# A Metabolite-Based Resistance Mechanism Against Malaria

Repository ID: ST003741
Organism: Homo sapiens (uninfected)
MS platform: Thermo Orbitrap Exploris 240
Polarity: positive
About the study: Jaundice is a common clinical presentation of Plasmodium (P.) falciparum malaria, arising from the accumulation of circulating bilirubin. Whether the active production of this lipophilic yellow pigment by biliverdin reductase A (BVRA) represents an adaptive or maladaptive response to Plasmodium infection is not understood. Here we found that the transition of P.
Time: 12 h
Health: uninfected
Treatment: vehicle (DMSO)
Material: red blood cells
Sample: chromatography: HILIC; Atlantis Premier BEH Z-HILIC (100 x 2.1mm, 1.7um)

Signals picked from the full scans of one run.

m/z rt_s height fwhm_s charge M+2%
613.1842 950 1.1e5 14 - -
800.8411 950 1.0e5 6 - -
891.4100 950 8.1e4 16 - -
893.3533 951 4.4e5 20 - -
893.4119 951 2.8e5 27 - -
840.2759 951 2.6e5 15 - -
759.7020 951 2.4e5 14 - -
714.7247 951 2.4e5 7 - -
779.2441 951 2.1e5 10 - -
842.9989 951 2.0e5 14 - -
723.3828 951 1.8e5 22 - -
896.5237 951 1.7e5 21 - -
858.1705 951 1.5e5 8 - -
892.8221 951 1.5e5 19 - -
797.8954 951 1.3e5 19 - -
896.7033 951 1.2e5 11 - -
194.1172 952 3.7e5 28 - -
799.1059 952 3.2e5 19 - -
843.9444 952 2.8e5 7 - -
891.8796 952 2.3e5 14 1 -
857.0675 952 1.9e5 28 - -
800.1566 952 1.6e5 10 - -
794.8397 952 1.4e5 11 - -
758.3978 952 1.4e5 7 - -
891.7635 952 1.0e5 13 - -
887.1712 952 1.0e5 14 - -
849.6090 952 9.3e4 7 - -
637.1354 952 5.5e4 4 - -
889.6437 953 2.2e5 6 - -
797.8417 953 1.9e5 6 - -
651.1145 953 1.7e5 16 - -
889.8221 953 1.6e5 24 - -
892.9404 953 1.4e5 17 - -
892.2333 953 1.3e5 23 - -
896.5844 953 1.3e5 19 - -
893.7036 953 1.3e5 22 - -
847.2226 953 1.1e5 9 - -
794.5777 953 7.9e4 19 - -
843.8895 954 4.5e5 20 1 -
893.0579 954 2.8e5 18 - -
